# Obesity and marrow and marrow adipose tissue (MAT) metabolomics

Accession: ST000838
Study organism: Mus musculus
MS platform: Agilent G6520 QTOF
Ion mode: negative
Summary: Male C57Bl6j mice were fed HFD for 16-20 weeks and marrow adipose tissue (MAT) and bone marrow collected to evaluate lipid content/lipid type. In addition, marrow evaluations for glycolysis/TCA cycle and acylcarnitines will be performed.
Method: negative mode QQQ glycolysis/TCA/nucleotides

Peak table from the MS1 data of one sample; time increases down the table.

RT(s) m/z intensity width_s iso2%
1208 326.023 8.0e2 8 -
1208 196.905 7.8e2 8 -
1209 515.283 1.5e3 8 -
1209 288.069 9.3e2 11 -
1209 317.097 8.0e2 7 -
1210 370.872 1.7e3 16 -
1210 212.931 8.9e2 7 -
1210 401.199 8.1e2 25 -
1211 154.993 1.5e3 5 -
1211 464.270 1.2e3 6 -
1211 440.874 9.8e2 12 -
1211 502.280 9.0e2 10 -
1211 445.251 8.5e2 14 -
1211 581.362 8.0e2 6 -
1213 117.020 1.4e3 8 -
1216 377.997 1.7e3 8 -
1216 705.988 1.2e3 11 -
1216 215.000 1.0e3 16 -
1217 214.998 1.1e3 18 -
1217 67.020 8.1e2 13 -
1218 698.002 1.5e3 11 -
1218 679.989 1.4e3 10 -
1218 484.968 1.1e3 10 -
1218 295.148 9.3e2 4 -
1219 489.061 8.3e2 13 -
1220 417.100 2.0e3 18 -
1220 230.989 1.3e3 9 -
1220 209.065 1.3e3 47 -
1220 180.990 1.0e3 33 -
1220 188.984 9.6e2 43 -
1220 248.053 8.8e2 8 -
1220 699.981 8.6e2 6 -
1220 540.056 8.0e2 7 -
1221 130.996 1.6e3 12 -
1221 199.045 1.5e3 12 -
1221 179.030 1.4e3 13 -
1221 842.031 1.1e3 13 -
1221 238.982 9.0e2 24 -
1221 502.273 8.6e2 9 -
1221 815.998 8.5e2 5 -
1221 956.072 7.7e2 7 -
1222 196.038 1.8e3 15 -
1222 154.995 1.2e3 7 -
1222 168.991 1.1e3 27 -
1222 426.096 9.3e2 8 -
1222 502.932 7.9e2 10 -
1223 380.988 9.8e2 12 -
1223 424.098 9.0e2 14 -
1224 152.047 8.2e2 12 -
1225 117.020 1.0e3 11 -
1227 419.215 1.0e3 12 -
1227 531.317 9.5e2 7 -
1227 435.286 8.4e2 18 -
1228 477.269 1.3e3 207 -
1229 338.897 1.1e3 12 -
1229 663.352 1.0e3 27 -
1230 194.911 1.3e3 6 -
1230 136.892 1.1e3 10 -
1230 152.987 1.0e3 9 -
1230 261.058 9.6e2 17 -
1231 506.298 7.9e2 43 -
1232 460.233 8.6e2 16 -
1233 445.245 1.1e3 24 -
1233 226.944 8.0e2 7 -
1235 259.818 1.5e3 9 -
1235 449.291 1.2e3 17 -
1235 206.970 1.1e3 7 -
1235 158.848 8.5e2 5 -
1236 464.272 1.1e3 37 -
1237 346.879 1.9e3 49 -
1237 637.342 1.1e3 33 -
1238 211.934 1.4e3 46 -
1238 214.915 8.9e2 16 -
1238 543.298 8.6e2 10 -
1239 253.020 1.1e3 21 -
1240 445.239 1.4e3 9 -
1240 486.257 1.3e3 43 -
1240 514.299 9.7e2 15 -
1240 474.845 9.2e2 18 -
1240 476.341 8.4e2 10 -
1240 289.100 8.3e2 17 -
1240 681.357 8.0e2 24 -
1240 371.875 7.9e2 24 -
1240 518.290 7.9e2 43 -
1241 288.070 8.6e2 42 -
1242 341.035 1.0e3 25 -
1242 233.062 1.0e3 14 -
1242 329.097 9.7e2 8 -
1242 317.096 8.3e2 13 -
1243 446.241 1.4e3 41 -
1243 284.272 7.7e2 9 -
1244 442.869 1.5e3 32 -
1244 673.342 1.3e3 34 -
1244 502.265 1.1e3 18 -
1244 276.053 8.0e2 27 -
1244 665.330 8.0e2 7 -
1245 339.036 2.1e3 32 -
1245 261.058 9.8e2 14 -
1245 256.238 9.8e2 166 -
1245 581.358 8.6e2 16 -
1245 681.348 8.3e2 23 -
1245 177.040 8.0e2 13 -
1245 372.137 7.8e2 34 -
1246 329.095 1.1e3 29 -
1246 208.071 7.7e2 20 -
1246 519.282 7.6e2 34 -
1247 194.914 9.7e2 6 -
1247 444.868 7.8e2 5 -
1248 276.934 1.4e3 47 -
1248 546.317 1.1e3 17 -
1248 474.252 8.5e2 18 -
1249 491.272 1.5e3 79 -
1249 486.260 1.3e3 9 -
1249 477.265 1.2e3 10 -
1249 419.217 1.1e3 19 -
1249 408.285 1.0e3 127 -
1249 435.291 9.6e2 10 -
1250 331.107 1.3e3 45 -
1250 544.310 8.0e2 7 -
1251 418.231 1.5e3 70 -
1251 514.297 8.4e2 15 -
1251 545.300 7.8e2 11 -
1251 304.064 7.8e2 31 -
1252 502.274 1.2e3 9 -
1252 212.931 1.1e3 35 -
1252 156.946 9.9e2 34 -
1253 472.252 1.6e3 47 -
1253 502.266 1.1e3 9 -
1253 276.049 9.3e2 41 -
1253 591.321 7.8e2 17 -
1254 294.891 1.3e3 57 -
1254 663.347 1.1e3 41 -
1254 661.374 8.4e2 99 -
1254 528.294 7.9e2 21 -
1255 505.284 1.8e3 68 -
1255 250.981 1.2e3 24 -
1255 119.016 9.2e2 25 -
1255 248.051 7.8e2 9 -
1256 419.221 1.1e3 10 -
1256 673.349 9.9e2 11 -
1257 274.054 2.0e3 46 -
1257 309.103 1.4e3 40 -
1257 209.064 8.1e2 14 -
1257 356.996 8.0e2 89 -
1258 447.272 1.1e3 43 -
1258 331.921 9.9e2 46 -
1259 326.023 1.1e3 46 -
1259 543.291 7.9e2 8 -
1260 253.017 1.0e3 7 -
1260 514.290 8.6e2 10 -
1260 291.098 8.1e2 11 -
1260 289.095 7.8e2 8 -
1261 347.090 1.5e3 33 -
1261 389.126 1.2e3 43 -
1261 329.927 8.5e2 56 -
1262 268.904 2.0e3 58 -
1262 517.288 1.6e3 8 -
1262 261.061 1.2e3 17 -
1262 235.925 8.2e2 21 -
1263 486.257 1.3e3 64 -
1264 339.037 2.0e3 17 -
1264 546.321 9.4e2 44 -
1265 388.135 1.4e3 42 -
1265 317.095 9.9e2 12 -
1265 390.259 8.7e2 17 -
1265 304.064 8.1e2 8 -
1266 293.893 1.5e3 56 -
1266 531.309 1.1e3 46 -
1266 460.242 8.7e2 6 -
1266 153.870 8.4e2 12 -
1267 499.287 1.2e3 8 -
1267 248.045 1.1e3 27 -
1267 348.880 1.1e3 47 -
1267 316.066 1.1e3 49 -
1267 516.291 1.0e3 58 -
1267 435.284 9.2e2 24 -
1267 458.222 8.0e2 10 -
1267 664.336 7.6e2 32 -
1268 445.246 1.0e3 18 -
1268 419.216 1.0e3 23 -
1269 388.137 1.3e3 15 -
1269 403.000 1.2e3 41 -
1270 475.279 1.1e3 55 -
1270 474.255 9.7e2 13 -
1271 166.835 2.1e3 5 -
1271 221.845 1.9e3 10 -
1271 377.089 1.8e3 13 -
1271 193.818 1.3e3 4 -
1271 163.840 1.1e3 5 -
1272 460.235 8.2e2 6 -
1272 335.799 8.1e2 12 -
1274 188.963 1.0e3 6 -
1274 673.348 9.6e2 27 -
1275 208.073 7.9e2 26 -
1276 382.901 1.5e3 7 -
1276 276.937 9.8e2 7 -
1276 376.915 8.8e2 8 -
1276 375.054 8.5e2 8 -
1276 394.925 8.1e2 6 -
1276 460.878 8.0e2 8 -
